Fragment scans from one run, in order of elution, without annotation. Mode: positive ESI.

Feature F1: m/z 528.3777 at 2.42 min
Vs [> 60 %]: [528.3845]
M [5–25 %]: [184.0741 185.0787 186.0783 427.0138 495.3622 510.3719]
W [≤ 5 %]: [105.1116 124.9990 184.0854 187.0785 188.0854 467.2194 526.3632]

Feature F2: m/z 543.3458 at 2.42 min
Vs [> 60 %]: [543.3476]
M [5–25 %]: [104.1080 506.3622 513.8138]
W [≤ 5 %]: [86.0988 136.9308 162.9464 240.1029 286.9456 316.9491 323.2266 341.3044 341.3214 364.1978 447.2249 447.2954 459.2180 503.2464 504.8053 506.2915 541.6097 541.6273]

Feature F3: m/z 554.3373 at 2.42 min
Vs [> 60 %]: [554.3399]
S [25–60 %]: [496.3500]
M [5–25 %]: [104.1071 162.9496 203.0072 262.0803 371.1050 447.2242 459.2286 494.1731 519.3687 546.3426]
W [≤ 5 %]: [73.0488 502.7771]

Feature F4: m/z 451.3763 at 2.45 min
Vs [> 60 %]: [451.3781]
S [25–60 %]: [165.0914 251.0473 391.3197]
M [5–25 %]: [57.0743 59.0641 71.0883 85.1041 151.0758 163.0781 177.0916 195.1011 215.1431 237.1539 251.1672 265.1768 279.1963 293.2124 307.2268 321.2083 321.2435 373.3120]

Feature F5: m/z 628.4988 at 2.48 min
Vs [> 60 %]: [546.3518]
S [25–60 %]: [104.1083 445.3480 465.2359 487.2808 569.3325 611.4728]
M [5–25 %]: [105.1111 133.0857 184.0738 362.0823 479.3767 487.3345 493.3882 506.3608 525.2513 568.3323 570.3624 570.4052 585.3187 587.4850]
W [≤ 5 %]: [610.3179]

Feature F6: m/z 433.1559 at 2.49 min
Vs [> 60 %]: [433.1584]
S [25–60 %]: [147.1186 217.0236 238.9985]
M [5–25 %]: [57.0803 163.0105 223.0555 239.0911 245.0045 321.0269 321.2090 377.0822 377.1225]
W [≤ 5 %]: [377.0959]

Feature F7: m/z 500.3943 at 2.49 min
Vs [> 60 %]: [374.9965 500.3897]
S [25–60 %]: [325.3135 339.8891 441.9722 442.0004]
M [5–25 %]: [167.1426 195.0356 305.3017 325.3065]

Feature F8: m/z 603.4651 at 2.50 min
Vs [> 60 %]: [321.2105 603.4654]
M [5–25 %]: [339.2223]

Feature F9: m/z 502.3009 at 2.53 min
Vs [> 60 %]: [341.3089 502.3011]
S [25–60 %]: [305.1799]
M [5–25 %]: [59.0615 189.0934 310.3216 322.2081 361.2729 371.2212 382.2383 441.9988 458.3652 485.2815]
W [≤ 5 %]: [467.3679]

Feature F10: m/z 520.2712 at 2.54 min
Vs [> 60 %]: [459.2206 520.2723]
M [5–25 %]: [192.9579 195.0391 254.0120 321.0309 377.0924 403.1979 433.1591 477.2318 479.1981 503.2315]
W [≤ 5 %]: [136.9324 461.2599 518.6334]

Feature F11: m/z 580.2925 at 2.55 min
Vs [> 60 %]: [459.2211 520.2704]
S [25–60 %]: [580.2910]
M [5–25 %]: [403.1872 439.3426 477.2291 519.1784 519.2479 520.3059 538.2815]
W [≤ 5 %]: [323.2369]

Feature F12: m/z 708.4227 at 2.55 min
Vs [> 60 %]: [525.3589 649.3460]
S [25–60 %]: [184.0741 509.3782 523.4003 547.3658 647.3361 650.4498 702.4240]
M [5–25 %]: [648.3496]

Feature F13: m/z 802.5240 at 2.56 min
Vs [> 60 %]: [802.5256]
S [25–60 %]: [520.2719]
M [5–25 %]: [459.2182 477.2292 741.4803]
W [≤ 5 %]: [742.3947 743.3982 784.4603 784.4948 784.5511]

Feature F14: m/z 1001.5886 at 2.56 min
Vs [> 60 %]: [1001.5905]
M [5–25 %]: [879.4788 897.5054 940.5355]
W [≤ 5 %]: [365.1103 582.2165 613.2302 658.9924 659.3038 879.5289 915.5034 940.5725 941.5201 948.6009 958.5396 983.5891 983.6261 983.6848]

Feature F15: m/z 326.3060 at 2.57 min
Vs [> 60 %]: [326.3064]
M [5–25 %]: [62.0637 135.1160 308.2919 309.2821]
W [≤ 5 %]: [69.0785 102.0928 127.0896 280.2416 309.2279]

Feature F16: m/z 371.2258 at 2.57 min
Vs [> 60 %]: [371.2271]
M [5–25 %]: [116.9691 195.0368 329.0069]
W [≤ 5 %]: [88.9381 129.0554 134.9758 140.0159 159.0157 184.8540 193.0538 203.0422 259.1862 268.9543 273.1149 355.0729 369.2030]

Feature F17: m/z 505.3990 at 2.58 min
Vs [> 60 %]: [447.3475 462.2704]
M [5–25 %]: [342.3058 505.4059]
W [≤ 5 %]: [293.1769 444.2632]

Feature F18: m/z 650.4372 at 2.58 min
Vs [> 60 %]: [650.4313]
S [25–60 %]: [184.0740 525.1789 581.2418]
M [5–25 %]: [337.0234 393.0856 469.1192]
W [≤ 5 %]: [147.1171 239.0490 307.2632 413.0603 523.5213 637.3000]

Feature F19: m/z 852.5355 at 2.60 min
Vs [> 60 %]: [852.5451]
M [5–25 %]: [364.2557 581.2460 637.2982 699.4868 799.5698 822.4150 822.4511 834.5289 834.5653]
W [≤ 5 %]: [184.0738 293.2101 507.3198 525.1777 659.2845 660.2889 677.4745 685.4690 792.2874 792.3410 799.5354 816.4790]

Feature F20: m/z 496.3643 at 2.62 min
Vs [> 60 %]: [496.3623]
S [25–60 %]: [479.3990]
M [5–25 %]: [184.0695 283.1788 478.3993]
W [≤ 5 %]: [89.0617 104.1224 133.0844 137.1323 138.0602 194.0824 266.1557 341.3038 355.3229 404.2775 461.3517 461.3669 478.3423]

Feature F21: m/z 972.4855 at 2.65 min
Vs [> 60 %]: [637.3050]
S [25–60 %]: [654.3319]
M [5–25 %]: [581.2425 972.4827]

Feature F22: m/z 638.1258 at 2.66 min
Vs [> 60 %]: [582.2459]
S [25–60 %]: [526.1836 581.2421]
M [5–25 %]: [337.0236 393.0865 394.0883 469.1157 470.1209 525.1797]
W [≤ 5 %]: [338.0278]

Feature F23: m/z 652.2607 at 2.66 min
Vs [> 60 %]: [337.0241 582.2481]
S [25–60 %]: [338.0338 525.1778 526.1781 581.2438 637.3013]
M [5–25 %]: [127.0752 240.0510 393.0838 394.0882 394.1011 414.0685 467.3657 469.1245 470.1039 470.1289 581.2305 635.2867 637.2704]
W [≤ 5 %]: [184.0718 239.0445]

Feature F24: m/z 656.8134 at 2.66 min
Vs [> 60 %]: [639.3123]
S [25–60 %]: [583.2480]
M [5–25 %]: [526.1825 527.1862 581.2415 582.2478 637.3046]

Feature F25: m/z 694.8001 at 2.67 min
Vs [> 60 %]: [637.3048]
S [25–60 %]: [579.5322 581.2447 656.2797 686.2932 694.7983]
M [5–25 %]: [525.1877 675.2475]
W [≤ 5 %]: [337.0211 665.2927]

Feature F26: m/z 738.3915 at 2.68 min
Vs [> 60 %]: [637.3072 738.3918]
S [25–60 %]: [581.2402]
M [5–25 %]: [102.0925 525.1819]
W [≤ 5 %]: [736.0616]

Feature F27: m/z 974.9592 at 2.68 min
Vs [> 60 %]: [637.3044 659.2861 974.9493]
M [5–25 %]: [581.2429 638.3113 639.3113 640.3165 654.3317]

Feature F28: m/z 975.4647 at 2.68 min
Vs [> 60 %]: [637.3055 659.2864 975.4578]
S [25–60 %]: [638.3091 660.2914]
M [5–25 %]: [581.2433 582.2468 654.3333 655.3365]

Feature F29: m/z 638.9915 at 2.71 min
Vs [> 60 %]: [582.2458]
S [25–60 %]: [526.1834]
M [5–25 %]: [337.0237 338.0276 393.0884 394.0889 470.1198 525.1793 581.2397 583.2487]

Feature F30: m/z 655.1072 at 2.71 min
Vs [> 60 %]: [637.3051 638.3087]
S [25–60 %]: [581.2423 582.2461]
M [5–25 %]: [525.1797 526.1821]
W [≤ 5 %]: [337.0234 393.0860]

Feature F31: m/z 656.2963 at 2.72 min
Vs [> 60 %]: [639.3113]
S [25–60 %]: [583.2486]
M [5–25 %]: [527.1863 582.2460 638.3065]
W [≤ 5 %]: [526.1833]

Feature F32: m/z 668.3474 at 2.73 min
Vs [> 60 %]: [637.3060 668.3482]
S [25–60 %]: [581.2417]
M [5–25 %]: [583.2465]
W [≤ 5 %]: [469.1112 525.1766 527.1813 582.2341 635.2789]

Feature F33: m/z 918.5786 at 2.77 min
Vs [> 60 %]: [918.5914]
S [25–60 %]: [637.3056]
M [5–25 %]: [581.2406 883.5497]
W [≤ 5 %]: [293.2162 525.1835 831.4427 858.4984 860.5248 865.5184 882.5202 900.5373 900.5969 915.6478]

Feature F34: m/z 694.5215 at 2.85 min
Vs [> 60 %]: [579.5355 694.5203]
M [5–25 %]: [175.1329 367.2557 505.3499 572.3682 634.4044 659.4442 659.4677 677.4545 686.0111]
W [≤ 5 %]: [117.0920 184.0735 277.2178 291.2177 293.2085 309.2285 328.7549 349.2518 425.3137 504.2713 676.4638]

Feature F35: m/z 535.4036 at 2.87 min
Vs [> 60 %]: [526.9116]
S [25–60 %]: [133.0834 195.0376 265.1790 504.2772]
M [5–25 %]: [89.0629 116.9637 155.1011 177.1079 221.1372 313.3102 475.3418 490.3732]

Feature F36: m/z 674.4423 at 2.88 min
Vs [> 60 %]: [674.4415]
M [5–25 %]: [184.0737 614.1782 616.1806]
W [≤ 5 %]: [195.0353 375.2047 443.2198 491.3890 504.2756 511.4057 557.1668 615.3723 615.4114]

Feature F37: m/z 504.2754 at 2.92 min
Vs [> 60 %]: [443.2257 504.2734]
M [5–25 %]: [118.9263 195.0388 461.2642]

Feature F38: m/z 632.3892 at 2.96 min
Vs [> 60 %]: [491.3747 632.3978]
M [5–25 %]: [341.3093 557.1694 614.3788]
W [≤ 5 %]: [195.0335]

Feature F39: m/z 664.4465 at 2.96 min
Vs [> 60 %]: [664.4556]
M [5–25 %]: [184.0737 602.2542 604.3451 604.4086 646.3901]
W [≤ 5 %]: [133.0875 195.0380 470.3203 604.2394 604.2637 611.4628 623.2778 628.4088 629.4099 646.4290 647.4677]

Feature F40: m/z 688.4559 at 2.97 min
Vs [> 60 %]: [688.4553]
M [5–25 %]: [184.0729]
W [≤ 5 %]: [195.0335 369.1861 483.3706 614.2757 627.2477 630.3605 630.4083 653.4739 671.3289]

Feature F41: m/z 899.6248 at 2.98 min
Vs [> 60 %]: [602.5211 811.4602 881.6352 882.7768]
S [25–60 %]: [293.2057 578.5317 587.3513 601.5275 602.5500 639.4935 662.4619 768.3824 821.5223 881.4655 881.5557 896.7210]
M [5–25 %]: [184.0730 491.3441 600.4893 603.3434 665.4733 705.3632]

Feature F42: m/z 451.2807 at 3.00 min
Vs [> 60 %]: [116.9671 390.9705 434.1588]
S [25–60 %]: [195.0318 195.0410 406.3400]
M [5–25 %]: [59.0629 59.0703 59.0784 257.0458 391.0128]
W [≤ 5 %]: [146.8723]

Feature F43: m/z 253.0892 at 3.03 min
Vs [> 60 %]: [116.9685 195.0360]
S [25–60 %]: [59.0637]
M [5–25 %]: [134.9776 152.9902 253.0907]

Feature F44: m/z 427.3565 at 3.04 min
Vs [> 60 %]: [427.3544]
M [5–25 %]: [165.0922 205.1181 232.9877]
W [≤ 5 %]: [149.0935 159.1227 163.1101 175.0471 179.1337 191.1054 203.1124]

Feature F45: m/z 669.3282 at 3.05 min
Vs [> 60 %]: [669.3302]
S [25–60 %]: [613.2750]
M [5–25 %]: [313.1261 369.1832 440.9781 441.9859 557.2139 667.1718]
W [≤ 5 %]: [195.0362 231.0785 339.8773 613.3121 617.9899 635.0167 636.1137]

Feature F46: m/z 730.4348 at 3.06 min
Vs [> 60 %]: [508.4010 536.4089]
S [25–60 %]: [730.4376]
M [5–25 %]: [545.4357 712.4677]

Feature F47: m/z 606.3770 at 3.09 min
Vs [> 60 %]: [606.3781]
S [25–60 %]: [215.0911 392.2910]
M [5–25 %]: [217.0178 465.3532]
W [≤ 5 %]: [113.0588 129.0535 141.0528 184.0707 218.0223 294.3181 307.3022 338.1002 341.3036 411.0384 412.0397 412.0579 466.3359 528.1304 588.0693 588.2592 588.3773]

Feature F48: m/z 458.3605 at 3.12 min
Vs [> 60 %]: [458.3570]
M [5–25 %]: [324.1850]
W [≤ 5 %]: [69.0722 206.0053 346.2518 423.3149]

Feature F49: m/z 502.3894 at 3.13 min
Vs [> 60 %]: [502.3856]
S [25–60 %]: [442.3615]
M [5–25 %]: [292.2005 309.2140 323.2392 359.2049 443.2623 461.2284 466.3637 484.3686 484.4222]
W [≤ 5 %]: [195.0346 459.2892]

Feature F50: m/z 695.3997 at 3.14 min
Vs [> 60 %]: [59.0639 580.5506]
S [25–60 %]: [351.3066 411.0361]
M [5–25 %]: [184.0706 195.0311 411.0263 493.3925 550.2946 580.5314 635.2356 635.3725 660.4152 660.4365 677.4315]

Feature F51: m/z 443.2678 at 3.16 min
Vs [> 60 %]: [309.2106 443.2681]
M [5–25 %]: [309.2348 323.2277 327.2231 383.2480]

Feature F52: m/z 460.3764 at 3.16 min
Vs [> 60 %]: [460.3810]
M [5–25 %]: [176.0708 414.3740 419.2151 442.3722]
W [≤ 5 %]: [136.0759 164.0722 309.2084 313.2744 424.3712]

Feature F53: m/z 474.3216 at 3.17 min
Vs [> 60 %]: [474.3273]
S [25–60 %]: [197.1540 456.3969]
M [5–25 %]: [57.0735 141.0870 179.1418 195.0391 261.1549 278.1778 419.2305 431.3343 439.3487]
W [≤ 5 %]: [456.3637 457.3979]

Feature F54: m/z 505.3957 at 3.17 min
Vs [> 60 %]: [505.3986]
S [25–60 %]: [445.2712 487.3887]
M [5–25 %]: [311.2145 426.0219 427.3520 431.3520 445.3649 447.3428]
W [≤ 5 %]: [57.0462 177.0901 310.2234 385.2421]

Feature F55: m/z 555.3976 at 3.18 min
Vs [> 60 %]: [555.4000]
M [5–25 %]: [59.0652 177.0947 356.0761 495.3316 520.3826 537.3498 546.8381]
W [≤ 5 %]: [59.0766 223.0651 372.1078]

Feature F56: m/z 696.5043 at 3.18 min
Vs [> 60 %]: [696.4979]
S [25–60 %]: [661.4673]
M [5–25 %]: [227.1267 352.3116 399.2374 411.0367 412.0411 491.3718 502.3860 507.3717 581.5419 679.4679]
W [≤ 5 %]: [59.0624 351.3041 381.2352 383.2470 399.2614 484.3501 489.3548 502.4094 554.3882 636.3821]

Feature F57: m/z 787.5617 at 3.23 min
Vs [> 60 %]: [443.2693 787.5601]
S [25–60 %]: [727.5403]
M [5–25 %]: [309.2103 383.2474 401.2555 635.4908 653.5010]

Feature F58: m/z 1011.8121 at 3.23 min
Vs [> 60 %]: [667.5203 1011.8134]
M [5–25 %]: [727.5427]
W [≤ 5 %]: [309.2111]

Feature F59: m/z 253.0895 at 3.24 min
Vs [> 60 %]: [116.9684 195.0365]
S [25–60 %]: [59.0643]
M [5–25 %]: [134.9781 253.0887]

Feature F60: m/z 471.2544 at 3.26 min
Vs [> 60 %]: [471.2549]
M [5–25 %]: [453.3175]
W [≤ 5 %]: [217.0117 277.1272 425.3523]

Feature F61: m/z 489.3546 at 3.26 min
Vs [> 60 %]: [489.3557]
M [5–25 %]: [294.9976 471.3466 471.3907]
W [≤ 5 %]: [195.0351 295.0090 295.1462 328.2399 369.2611 429.2781 444.3864 471.4249]

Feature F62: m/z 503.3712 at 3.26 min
Vs [> 60 %]: [503.3707]
M [5–25 %]: [309.2131 323.2290 443.2717]
W [≤ 5 %]: [195.0347 239.1022 327.2142 341.2464 383.2490 383.2935 443.1873 443.3521 485.3500 485.3593 485.3748 501.7613 501.8087]

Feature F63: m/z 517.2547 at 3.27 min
Vs [> 60 %]: [517.2580]
S [25–60 %]: [232.9833]
W [≤ 5 %]: [148.8927 201.0408 250.9943 323.2237 457.1721]

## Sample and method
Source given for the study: Homo sapiens/Rattus norvegicus
Study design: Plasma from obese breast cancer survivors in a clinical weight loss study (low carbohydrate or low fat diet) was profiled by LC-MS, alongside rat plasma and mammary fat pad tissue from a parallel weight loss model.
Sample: method: QTOF positive mode
Project: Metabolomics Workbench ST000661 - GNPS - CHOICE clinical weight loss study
